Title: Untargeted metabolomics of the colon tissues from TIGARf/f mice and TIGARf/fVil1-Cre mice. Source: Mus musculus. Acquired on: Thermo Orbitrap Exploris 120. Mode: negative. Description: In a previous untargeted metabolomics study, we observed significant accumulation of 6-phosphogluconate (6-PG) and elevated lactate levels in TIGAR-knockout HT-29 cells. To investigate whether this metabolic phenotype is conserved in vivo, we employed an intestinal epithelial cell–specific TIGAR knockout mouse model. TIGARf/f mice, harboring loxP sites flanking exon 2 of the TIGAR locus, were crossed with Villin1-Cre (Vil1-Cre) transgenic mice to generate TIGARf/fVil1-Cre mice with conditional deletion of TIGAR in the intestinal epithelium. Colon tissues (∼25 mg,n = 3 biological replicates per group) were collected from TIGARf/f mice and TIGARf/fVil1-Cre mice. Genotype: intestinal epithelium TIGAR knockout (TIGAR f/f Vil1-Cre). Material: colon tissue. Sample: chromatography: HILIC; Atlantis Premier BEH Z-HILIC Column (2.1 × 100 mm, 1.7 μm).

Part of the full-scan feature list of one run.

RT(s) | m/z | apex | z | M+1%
339 | 227.023 | 4.4e5 | - | -
339 | 196.895 | 2.7e6 | - | -
339 | 292.923 | 1.9e6 | - | -
339 | 278.950 | 1.4e6 | - | -
339 | 316.869 | 7.4e5 | - | -
339 | 182.997 | 6.2e5 | - | -
339 | 273.038 | 5.6e5 | - | -
339 | 476.937 | 4.4e5 | - | -
339 | 330.879 | 4.2e5 | - | -
340 | 216.928 | 3.2e6 | - | -
340 | 198.918 | 2.3e6 | - | -
340 | 512.823 | 9.2e5 | - | -
340 | 390.900 | 6.7e5 | - | -
340 | 232.902 | 5.5e5 | - | -
340 | 254.913 | 5.2e5 | - | -
340 | 296.895 | 5.0e5 | - | -
340 | 314.905 | 1.9e6 | - | -
340 | 320.978 | 5.9e5 | - | -
340 | 197.895 | 4.6e5 | - | -
340 | 130.087 | 4.4e5 | - | -
340 | 191.020 | 3.1e6 | - | -
340 | 460.963 | 1.7e6 | - | -
340 | 509.044 | 8.9e5 | - | -
340 | 382.960 | 4.4e5 | - | -
340 | 580.922 | 4.1e5 | - | -
341 | 202.079 | 2.9e6 | 1 | 14
341 | 362.986 | 2.7e6 | 1 | 9
341 | 462.927 | 2.7e6 | 1 | 9
341 | 203.087 | 1.7e6 | - | -
341 | 236.903 | 1.4e6 | - | -
341 | 225.017 | 1.3e6 | - | -
341 | 633.120 | 1.1e6 | - | -
341 | 201.071 | 9.8e5 | 1 | 25
341 | 174.947 | 7.8e5 | - | -
341 | 607.021 | 7.3e5 | - | -
341 | 608.985 | 6.7e5 | - | -
341 | 511.008 | 5.9e5 | - | -
341 | 322.994 | 5.1e5 | - | -
341 | 558.940 | 5.0e5 | - | -
341 | 202.932 | 4.1e5 | - | -
341 | 412.882 | 3.5e5 | - | -
341 | 334.880 | 1.2e6 | - | -
341 | 74.025 | 1.2e6 | - | -
341 | 474.050 | 4.1e5 | - | -
341 | 160.930 | 3.8e5 | - | -
341 | 425.007 | 3.6e5 | - | -
341 | 88.040 | 2.2e6 | - | -
341 | 198.918 | 2.0e6 | - | -
341 | 71.014 | 1.5e6 | - | -
341 | 178.884 | 4.9e5 | - | -
341 | 348.990 | 4.9e5 | - | -
341 | 207.992 | 4.7e5 | - | -
342 | 473.046 | 3.5e6 | - | -
342 | 96.960 | 1.2e6 | - | -
342 | 375.069 | 8.0e5 | - | -
342 | 152.986 | 7.5e5 | - | -
342 | 246.992 | 1.2e6 | - | -
342 | 138.980 | 7.4e5 | - | -
342 | 105.019 | 7.0e5 | - | -
342 | 585.077 | 2.2e6 | 1 | 18
342 | 683.053 | 4.7e5 | - | -
342 | 402.994 | 3.0e6 | 1 | 11
342 | 487.100 | 1.7e6 | 1 | 14
342 | 428.026 | 1.5e6 | 1 | 19
342 | 326.989 | 1.3e6 | - | -
342 | 459.031 | 1.2e6 | 1 | 17
343 | 72.993 | 1.8e6 | - | -
343 | 547.121 | 4.8e5 | 1 | 23
343 | 663.048 | 1.1e6 | 1 | 24
343 | 534.123 | 5.8e5 | - | -
343 | 618.085 | 4.3e5 | - | -
343 | 520.107 | 9.6e5 | 1 | 14
343 | 96.960 | 8.0e5 | - | -
343 | 360.970 | 5.2e5 | - | -
344 | 322.044 | 1.5e6 | 1 | 12
344 | 560.140 | 1.5e6 | 1 | 25
344 | 370.054 | 1.2e6 | 1 | 14
344 | 348.025 | 9.0e5 | 1 | 15
344 | 733.099 | 8.9e5 | - | -
344 | 333.027 | 5.7e5 | - | -
344 | 711.117 | 4.9e5 | - | -
344 | 635.122 | 3.7e5 | 1 | 36
344 | 158.014 | 3.5e5 | - | -
344 | 87.009 | 1.4e6 | - | -
344 | 128.035 | 9.8e5 | - | -
344 | 231.028 | 8.7e5 | - | -
344 | 331.948 | 7.6e5 | - | -
344 | 336.887 | 4.8e5 | - | -
344 | 238.977 | 4.1e5 | - | -
344 | 72.993 | 3.6e6 | - | -
344 | 179.056 | 1.3e6 | - | -
344 | 279.567 | 1.0e6 | 2 | 17
344 | 289.018 | 5.5e5 | - | -
345 | 159.010 | 8.0e5 | - | -
345 | 351.037 | 4.8e5 | - | -
345 | 308.992 | 1.1e6 | - | -
345 | 290.981 | 1.1e6 | - | -
345 | 277.037 | 5.0e5 | - | -
345 | 203.087 | 1.3e6 | - | -
345 | 88.040 | 2.2e6 | - | -
345 | 685.007 | 1.4e6 | 1 | 19
346 | 241.012 | 2.0e6 | - | -
346 | 587.030 | 1.8e6 | 1 | 17
346 | 603.004 | 3.7e5 | - | -
346 | 402.994 | 3.6e6 | 1 | 13
346 | 323.029 | 4.7e5 | - | -
346 | 448.004 | 4.4e5 | - | -
346 | 798.066 | 7.0e5 | - | -
346 | 116.983 | 2.3e6 | - | -
346 | 201.025 | 6.5e5 | - | -
347 | 241.012 | 2.6e6 | 1 | 7
347 | 535.037 | 1.3e6 | 1 | 22
347 | 140.012 | 1.1e6 | - | -
347 | 637.058 | 4.1e5 | - | -
347 | 150.971 | 3.7e5 | - | -
347 | 105.019 | 2.2e6 | - | -
347 | 192.018 | 1.9e6 | - | -
347 | 111.009 | 1.7e6 | - | -
347 | 134.047 | 1.3e6 | - | -
347 | 165.040 | 8.9e5 | - | -
347 | 225.007 | 4.8e5 | - | -
347 | 519.041 | 4.2e5 | - | -
347 | 176.936 | 2.3e6 | - | -
347 | 289.995 | 2.0e6 | 1 | 6
347 | 120.981 | 1.4e6 | - | -
347 | 632.100 | 1.1e6 | 1 | 17
347 | 232.010 | 8.2e5 | - | -
347 | 158.925 | 7.3e5 | - | -
347 | 843.135 | 4.4e5 | - | -
347 | 501.031 | 4.4e5 | - | -
348 | 135.030 | 3.4e6 | - | -
348 | 75.009 | 8.3e5 | - | -
348 | 409.043 | 6.4e5 | 1 | 18
348 | 519.052 | 5.2e5 | - | -
348 | 165.040 | 1.4e6 | 1 | 7
348 | 470.058 | 7.7e5 | 1 | 14
348 | 227.023 | 4.4e5 | - | -
348 | 219.978 | 1.8e6 | - | -
348 | 391.032 | 6.8e5 | 1 | 14
348 | 351.047 | 4.7e5 | - | -
348 | 373.029 | 4.6e5 | - | -
349 | 88.040 | 2.1e6 | - | -
349 | 322.045 | 4.8e5 | - | -
349 | 290.034 | 4.4e5 | - | -
349 | 134.047 | 1.4e6 | - | -
349 | 176.936 | 1.1e6 | - | -
349 | 241.960 | 1.0e6 | - | -
349 | 237.989 | 5.6e5 | - | -
349 | 281.031 | 1.2e6 | 1 | 6
349 | 129.019 | 6.4e5 | - | -
349 | 217.989 | 3.9e5 | - | -
349 | 303.013 | 1.8e6 | 1 | 4
350 | 439.090 | 5.6e5 | 1 | 19
350 | 259.971 | 5.2e5 | - | -
350 | 83.025 | 4.8e5 | - | -
350 | 134.047 | 1.3e6 | 1 | 9
350 | 128.035 | 9.9e5 | - | -
351 | 179.056 | 1.2e6 | - | -
351 | 135.030 | 2.0e6 | - | -
351 | 134.018 | 1.7e6 | - | -
351 | 457.100 | 6.0e5 | 1 | 25
351 | 608.054 | 5.5e5 | 1 | 21
351 | 665.215 | 4.1e5 | 1 | 28
351 | 129.019 | 1.2e6 | - | -
351 | 467.035 | 9.1e5 | 1 | 13
351 | 83.025 | 6.4e5 | - | -
352 | 112.052 | 3.6e6 | - | -
352 | 261.038 | 9.7e5 | 1 | 8
352 | 565.012 | 4.9e5 | 1 | 12
352 | 135.030 | 1.8e6 | - | -
352 | 236.988 | 3.7e5 | - | -
352 | 128.035 | 8.9e5 | - | -
352 | 232.976 | 5.1e5 | 1 | 11
352 | 586.059 | 1.6e6 | 1 | 19
353 | 351.056 | 2.0e6 | 1 | 14
353 | 629.135 | 1.7e6 | 1 | 24
354 | 88.040 | 1.9e6 | - | -
354 | 83.025 | 6.5e5 | - | -
354 | 141.017 | 1.2e6 | - | -
354 | 179.056 | 1.1e6 | - | -
355 | 168.043 | 3.8e5 | - | -
355 | 112.052 | 3.3e6 | - | -
355 | 130.023 | 1.2e6 | 1 | 15
355 | 134.047 | 1.0e6 | - | -
355 | 319.044 | 1.1e6 | 1 | 11
355 | 135.030 | 1.7e6 | - | -
356 | 88.040 | 2.1e6 | - | -
356 | 141.017 | 1.4e6 | - | -
356 | 128.035 | 9.0e5 | - | -
356 | 302.065 | 4.0e5 | - | -
356 | 112.052 | 3.4e6 | - | -
356 | 221.060 | 1.9e6 | - | -
356 | 189.052 | 2.3e6 | - | -
356 | 165.040 | 1.1e6 | - | -
357 | 135.030 | 2.2e6 | - | -
357 | 122.985 | 6.3e5 | - | -
357 | 280.036 | 5.0e5 | 1 | 6
357 | 145.062 | 6.5e5 | - | -
357 | 791.278 | 5.3e5 | 1 | 28
357 | 630.194 | 4.9e5 | 1 | 22
